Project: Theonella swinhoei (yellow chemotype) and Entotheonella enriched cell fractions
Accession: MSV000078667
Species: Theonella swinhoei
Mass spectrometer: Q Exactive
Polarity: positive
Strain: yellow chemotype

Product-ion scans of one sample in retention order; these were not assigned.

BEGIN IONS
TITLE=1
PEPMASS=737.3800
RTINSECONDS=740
105.034 4
113.060 29
114.063 2
121.102 1
133.086 11
139.076 1
153.091 2
167.071 2
173.060 2
175.076 1
177.113 2
179.107 1
217.122 1
225.111 2
239.127 1
241.143 2
259.170 1
277.180 3
279.159 1
323.186 1
367.211 6
368.216 1
419.226 2
437.236 5
505.261 3
675.374 1
735.357 7
737.373 100
END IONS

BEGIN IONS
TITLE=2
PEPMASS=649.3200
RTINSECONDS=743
105.034 6
113.060 41
114.064 3
121.101 1
133.086 15
153.091 2
167.071 3
173.060 3
175.076 2
177.113 2
197.117 2
225.112 2
239.128 1
241.142 2
259.169 1
277.180 4
295.192 2
323.186 2
331.173 1
349.183 6
367.211 7
368.214 2
417.208 3
437.237 1
481.262 1
647.304 6
649.320 100
END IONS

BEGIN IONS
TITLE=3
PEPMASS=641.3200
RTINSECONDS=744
89.060 30
105.034 10
113.060 66
114.064 5
133.086 19
167.070 4
173.060 4
177.114 2
197.117 3
393.210 2
437.233 2
481.262 3
514.237 4
525.286 2
639.320 4
641.314 100
END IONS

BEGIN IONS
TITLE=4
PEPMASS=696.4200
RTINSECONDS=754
105.034 15
113.060 100
114.063 6
115.076 3
131.070 4
133.086 69
134.089 5
153.091 4
167.070 3
173.060 5
177.112 14
179.106 4
191.143 5
195.080 3
209.154 6
217.122 7
219.138 15
235.133 4
237.149 5
279.159 6
281.175 13
285.110 3
307.154 5
309.169 5
679.386 5
693.496 5
694.347 13
694.496 17
END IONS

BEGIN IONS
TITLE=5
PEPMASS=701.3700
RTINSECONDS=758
105.034 7
113.060 21
114.063 1
133.086 6
173.060 2
269.153 3
315.159 2
359.185 2
699.356 42
701.371 100
END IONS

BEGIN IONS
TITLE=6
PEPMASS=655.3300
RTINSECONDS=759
105.034 11
113.060 44
114.064 3
133.086 11
149.060 2
151.076 2
165.073 2
167.070 1
173.060 2
177.113 2
195.080 2
219.138 1
243.102 2
285.113 2
481.263 1
525.289 2
549.287 2
569.313 2
593.317 2
637.344 2
655.330 100
END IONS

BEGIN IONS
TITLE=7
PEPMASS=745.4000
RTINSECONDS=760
105.034 6
113.060 20
114.063 1
133.086 6
167.070 1
173.060 2
177.112 1
269.154 3
315.158 2
359.185 1
525.290 1
743.383 32
745.398 100
END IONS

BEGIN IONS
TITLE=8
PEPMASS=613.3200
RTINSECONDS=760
87.045 2
89.060 16
105.034 13
113.060 57
114.063 4
133.086 8
149.060 2
151.076 3
165.073 3
171.117 2
173.060 2
195.080 2
243.101 2
285.111 2
481.264 2
549.287 2
593.312 2
611.304 47
613.319 100
END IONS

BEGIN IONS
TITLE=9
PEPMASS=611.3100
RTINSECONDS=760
87.045 4
89.060 25
105.034 18
113.060 78
114.063 5
133.086 14
149.060 3
151.076 4
165.073 3
177.113 2
195.081 3
241.086 2
243.102 3
285.111 3
481.259 3
525.287 3
549.288 3
593.312 3
611.304 100
END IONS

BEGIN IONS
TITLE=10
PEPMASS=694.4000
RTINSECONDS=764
105.034 18
113.060 98
115.076 5
131.070 6
133.086 100
153.091 4
159.102 5
173.060 7
177.112 21
179.107 5
189.128 6
191.143 7
197.117 5
209.153 10
217.122 12
219.138 25
235.133 10
237.148 9
279.158 11
281.175 23
289.143 5
307.154 9
309.169 8
393.210 7
461.236 8
677.376 4
679.391 10
692.492 59
END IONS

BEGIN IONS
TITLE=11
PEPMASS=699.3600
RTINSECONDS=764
105.034 8
113.060 34
114.063 3
133.086 13
134.090 2
149.060 1
151.076 1
167.071 2
169.101 1
173.060 3
177.113 2
179.107 1
195.081 1
219.137 2
281.174 1
393.208 1
481.262 2
525.291 1
613.338 1
697.339 2
699.356 100
END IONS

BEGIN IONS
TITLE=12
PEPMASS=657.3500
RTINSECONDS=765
105.034 6
113.060 19
114.063 1
133.086 4
173.060 2
269.153 1
655.330 34
657.345 100
END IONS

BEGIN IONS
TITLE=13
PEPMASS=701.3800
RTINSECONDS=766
105.034 5
113.060 17
133.086 4
173.060 2
269.154 2
315.159 1
699.356 33
701.372 100
END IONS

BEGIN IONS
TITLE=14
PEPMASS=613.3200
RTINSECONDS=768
87.045 1
89.060 7
105.034 7
113.060 26
114.063 2
133.086 4
149.060 1
151.075 1
165.073 1
173.060 1
195.081 1
243.101 1
481.262 1
611.304 33
613.319 100
END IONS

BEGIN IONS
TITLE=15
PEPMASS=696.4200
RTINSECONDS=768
105.034 15
113.060 100
114.063 6
131.070 6
133.086 90
134.089 5
159.102 4
163.148 4
167.071 4
173.060 8
177.112 18
179.106 4
191.143 7
209.153 8
217.122 6
219.138 25
220.142 4
235.132 4
237.149 9
279.158 4
281.175 22
282.178 4
307.154 5
309.169 7
327.180 4
415.232 5
679.389 7
694.344 7
END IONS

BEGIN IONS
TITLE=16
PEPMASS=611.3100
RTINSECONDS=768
87.045 3
89.060 19
105.034 14
113.060 52
114.063 4
133.086 11
149.060 2
151.075 3
165.073 2
169.101 2
171.117 2
173.059 2
177.112 2
195.081 2
215.106 2
241.085 2
243.102 3
285.112 2
437.235 2
481.261 2
505.261 2
525.289 2
549.288 2
593.315 2
611.304 100
END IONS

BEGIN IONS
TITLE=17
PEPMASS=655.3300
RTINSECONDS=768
105.034 9
113.060 36
114.063 3
133.086 11
134.089 2
149.060 1
151.075 1
167.070 1
169.101 1
171.116 1
173.060 2
177.113 2
179.107 1
195.081 1
215.107 1
219.139 1
243.102 2
281.174 1
282.179 1
481.264 1
525.288 2
549.288 2
569.311 1
593.313 1
636.368 1
655.330 100
END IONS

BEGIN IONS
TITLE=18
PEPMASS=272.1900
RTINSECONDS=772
153.091 17
191.143 10
209.154 100
210.157 15
212.237 22
213.241 4
237.149 16
238.152 3
255.159 69
256.162 12
END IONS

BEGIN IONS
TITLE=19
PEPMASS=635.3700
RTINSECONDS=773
89.060 60
105.034 16
113.060 100
114.063 6
133.086 37
163.148 4
173.060 10
177.112 6
179.107 3
191.143 6
201.127 3
209.153 4
219.138 13
225.111 4
237.149 5
239.127 3
281.175 9
549.288 3
END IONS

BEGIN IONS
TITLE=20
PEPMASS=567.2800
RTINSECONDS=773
89.060 28
105.034 27
113.060 100
114.063 6
133.086 14
149.060 4
151.076 5
165.073 4
195.081 4
241.086 3
243.102 5
285.112 4
380.168 4
437.236 3
481.263 4
505.262 4
534.267 9
535.272 3
549.287 4
567.278 98
END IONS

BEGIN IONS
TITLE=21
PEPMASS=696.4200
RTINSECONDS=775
105.034 19
113.060 100
114.063 6
133.086 32
151.112 5
167.071 4
173.060 9
175.075 4
177.113 5
179.107 8
197.117 11
219.138 5
239.128 9
241.143 9
281.174 6
481.264 3
549.288 3
END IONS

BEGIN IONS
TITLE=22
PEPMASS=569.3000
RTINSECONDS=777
87.045 1
89.060 9
105.034 10
113.060 41
114.063 3
133.086 4
149.060 1
151.075 2
165.073 2
215.107 1
241.086 1
243.102 2
285.112 1
437.236 1
481.261 1
505.263 1
567.278 29
569.293 100
END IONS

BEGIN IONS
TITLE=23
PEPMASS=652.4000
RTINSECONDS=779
105.034 17
113.060 100
114.064 7
121.102 3
133.086 41
151.112 5
167.071 5
173.060 10
175.076 4
177.113 7
179.107 7
195.102 3
197.117 9
209.154 3
219.138 8
237.148 4
239.127 9
241.144 7
281.175 8
481.259 3
635.365 4
END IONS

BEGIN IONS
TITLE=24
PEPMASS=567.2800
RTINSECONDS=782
89.060 17
105.034 15
113.060 59
114.063 4
133.086 11
171.117 2
173.060 2
177.113 2
185.096 2
215.107 2
243.102 4
417.210 2
437.236 2
461.235 2
481.262 3
505.262 2
534.268 2
548.314 2
549.287 2
567.278 100
END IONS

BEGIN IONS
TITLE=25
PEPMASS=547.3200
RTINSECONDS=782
87.045 4
89.060 61
90.064 3
105.034 24
113.060 100
114.063 6
133.086 29
163.148 3
165.073 3
171.117 4
173.060 6
177.112 6
185.096 3
191.143 4
215.107 3
219.138 8
243.101 6
281.175 6
437.233 3
END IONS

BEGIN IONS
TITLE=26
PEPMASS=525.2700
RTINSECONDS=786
89.060 11
105.034 13
113.060 55
114.063 3
133.086 5
171.117 2
215.107 2
243.101 3
523.251 27
525.267 100
END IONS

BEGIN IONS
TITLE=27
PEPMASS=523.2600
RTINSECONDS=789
89.060 22
105.034 21
113.060 100
114.063 6
133.086 11
171.116 4
215.107 3
243.101 5
437.237 4
END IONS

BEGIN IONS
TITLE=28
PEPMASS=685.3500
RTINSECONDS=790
105.034 26
106.052 3
113.060 100
114.063 8
123.117 3
133.086 20
151.112 4
167.070 6
173.060 18
175.076 8
177.113 4
179.107 4
195.081 3
197.118 5
239.127 4
375.199 5
393.209 6
437.235 3
461.234 4
481.262 4
487.254 6
505.262 15
506.268 4
525.286 3
549.289 4
565.261 5
593.316 4
683.324 3
END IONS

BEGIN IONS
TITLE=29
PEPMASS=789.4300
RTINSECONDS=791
113.060 15
121.065 2
133.086 3
173.060 2
575.304 2
593.311 2
661.346 1
787.409 40
789.424 100
END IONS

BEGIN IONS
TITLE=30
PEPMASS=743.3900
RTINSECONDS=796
105.034 7
113.060 41
114.063 5
123.117 1
133.086 6
151.112 4
152.115 1
167.071 2
173.060 4
175.076 1
179.107 6
180.110 2
197.117 8
198.121 4
239.128 1
241.143 10
242.147 4
531.277 3
549.290 2
617.312 2
657.347 1
659.365 1
741.473 2
743.383 100
END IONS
